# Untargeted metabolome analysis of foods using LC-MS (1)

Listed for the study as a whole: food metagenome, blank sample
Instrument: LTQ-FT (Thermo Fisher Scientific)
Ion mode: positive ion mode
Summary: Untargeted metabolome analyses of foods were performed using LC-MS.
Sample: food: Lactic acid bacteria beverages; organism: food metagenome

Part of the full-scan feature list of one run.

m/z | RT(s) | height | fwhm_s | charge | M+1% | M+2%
399.424 | 589 | 9.1e4 | 35 | - | - | -
361.949 | 591 | 4.1e5 | 36 | 2 | 22 | -
406.414 | 591 | 3.5e5 | 34 | - | - | -
536.372 | 591 | 2.7e5 | 28 | 2 | 35 | -
341.436 | 591 | 2.2e5 | 27 | - | - | -
562.069 | 591 | 1.8e5 | 43 | - | - | -
418.939 | 591 | 1.7e5 | 39 | - | - | -
255.944 | 591 | 1.6e5 | 33 | - | - | -
694.817 | 591 | 1.5e5 | 15 | - | - | -
537.882 | 591 | 1.5e5 | 22 | - | - | -
648.840 | 591 | 1.5e5 | 13 | 3 | 76 | -
390.437 | 591 | 1.5e5 | 40 | - | - | -
658.339 | 591 | 1.3e5 | 30 | 2 | 80 | -
610.848 | 591 | 1.1e5 | 18 | - | - | -
567.523 | 591 | 1.1e5 | 13 | - | - | -
427.429 | 591 | 1.0e5 | 12 | - | - | -
296.970 | 593 | 1.4e6 | 41 | - | - | -
208.039 | 593 | 8.3e5 | 43 | - | - | -
556.884 | 593 | 2.4e5 | 30 | - | - | -
273.954 | 593 | 2.2e5 | 34 | - | - | -
562.949 | 593 | 2.1e5 | 39 | - | - | -
614.736 | 593 | 1.8e5 | 36 | - | - | -
747.087 | 593 | 1.6e5 | 38 | - | - | -
585.374 | 593 | 1.5e5 | 30 | - | - | -
543.211 | 593 | 1.3e5 | 19 | - | - | -
1124.115 | 593 | 1.3e5 | 24 | - | - | -
562.203 | 593 | 1.3e5 | 22 | - | - | -
692.162 | 593 | 1.2e5 | 13 | 3 | 88 | -
730.820 | 593 | 1.1e5 | 28 | - | - | -
667.836 | 593 | 1.1e5 | 16 | - | - | -
494.561 | 593 | 1.1e5 | 36 | - | - | -
456.415 | 593 | 1.1e5 | 28 | - | - | -
687.831 | 593 | 1.1e5 | 17 | - | - | -
600.195 | 593 | 1.0e5 | 34 | - | - | -
687.166 | 593 | 9.8e4 | 8 | - | - | -
735.479 | 593 | 9.2e4 | 23 | 3 | 125 | -
625.185 | 593 | 9.2e4 | 18 | - | - | -
280.993 | 596 | 1.0e6 | 43 | 1 | 18 | 14
213.018 | 596 | 8.7e5 | 41 | - | - | -
426.928 | 596 | 7.0e5 | 38 | - | - | -
471.394 | 596 | 4.3e5 | 29 | - | - | -
629.839 | 596 | 2.6e5 | 33 | - | - | -
964.823 | 596 | 2.1e5 | 38 | - | - | -
517.717 | 596 | 2.1e5 | 18 | - | - | -
499.883 | 596 | 2.1e5 | 39 | - | - | -
257.977 | 596 | 1.9e5 | 41 | - | - | -
702.804 | 596 | 1.8e5 | 29 | - | - | -
605.520 | 596 | 1.6e5 | 11 | - | - | -
494.565 | 596 | 1.5e5 | 21 | - | - | -
677.015 | 596 | 1.5e5 | 23 | - | - | -
637.827 | 596 | 1.2e5 | 28 | - | - | -
562.873 | 596 | 1.1e5 | 18 | - | - | -
610.562 | 596 | 1.1e5 | 17 | - | - | -
471.896 | 596 | 1.1e5 | 33 | - | - | -
507.871 | 596 | 1.0e5 | 14 | - | - | -
538.373 | 596 | 9.1e4 | 10 | - | - | -
398.426 | 598 | 2.9e5 | 39 | 2 | 46 | -
515.859 | 598 | 2.1e5 | 38 | - | - | -
455.416 | 598 | 2.0e5 | 41 | - | - | -
962.243 | 598 | 1.7e5 | 14 | - | - | -
385.902 | 598 | 1.7e5 | 43 | - | - | -
586.530 | 598 | 1.7e5 | 10 | - | - | -
572.847 | 598 | 1.5e5 | 26 | - | - | -
518.461 | 598 | 1.4e5 | 30 | - | - | -
353.960 | 598 | 1.4e5 | 32 | - | - | -
666.329 | 598 | 1.3e5 | 28 | - | - | -
491.908 | 598 | 1.3e5 | 23 | - | - | -
594.365 | 598 | 9.3e4 | 13 | - | - | -
122.547 | 598 | 9.2e4 | 40 | - | - | -
410.950 | 600 | 1.9e5 | 41 | - | - | -
560.320 | 600 | 1.3e5 | 14 | - | - | -
687.505 | 600 | 9.2e4 | 18 | - | - | -
471.217 | 611 | 5.0e5 | 19 | 1 | 19 | -
309.165 | 618 | 1.2e5 | 21 | - | - | -
314.636 | 618 | 9.4e4 | 22 | 2 | 26 | -
666.243 | 622 | 1.1e5 | 18 | - | - | -
698.772 | 643 | 2.1e5 | 24 | - | - | -
546.822 | 643 | 1.6e5 | 24 | - | - | -
614.809 | 643 | 1.6e5 | 24 | - | - | -
682.798 | 643 | 1.4e5 | 24 | - | - | -
766.760 | 643 | 1.4e5 | 24 | - | - | -
394.874 | 643 | 1.4e5 | 24 | - | - | -
834.747 | 643 | 1.2e5 | 18 | - | - | -
750.784 | 643 | 1.1e5 | 18 | - | - | -
462.861 | 643 | 1.1e5 | 24 | - | - | -
918.715 | 643 | 1.1e5 | 18 | - | - | -
242.925 | 643 | 9.9e4 | 28 | - | - | -
530.849 | 643 | 9.3e4 | 24 | - | - | -
598.835 | 643 | 9.1e4 | 18 | - | - | -
714.747 | 647 | 2.1e5 | 23 | - | - | -
630.784 | 647 | 2.0e5 | 28 | - | - | -
782.735 | 647 | 1.9e5 | 24 | - | - | -
258.899 | 647 | 1.8e5 | 33 | - | - | -
798.708 | 647 | 1.7e5 | 18 | - | - | -
326.887 | 647 | 1.6e5 | 28 | - | - | -
562.797 | 647 | 1.6e5 | 23 | - | - | -
478.835 | 647 | 1.6e5 | 28 | - | - | -
866.694 | 647 | 1.4e5 | 18 | - | - | -
850.724 | 647 | 1.2e5 | 24 | - | - | -
934.686 | 647 | 1.1e5 | 24 | - | - | -
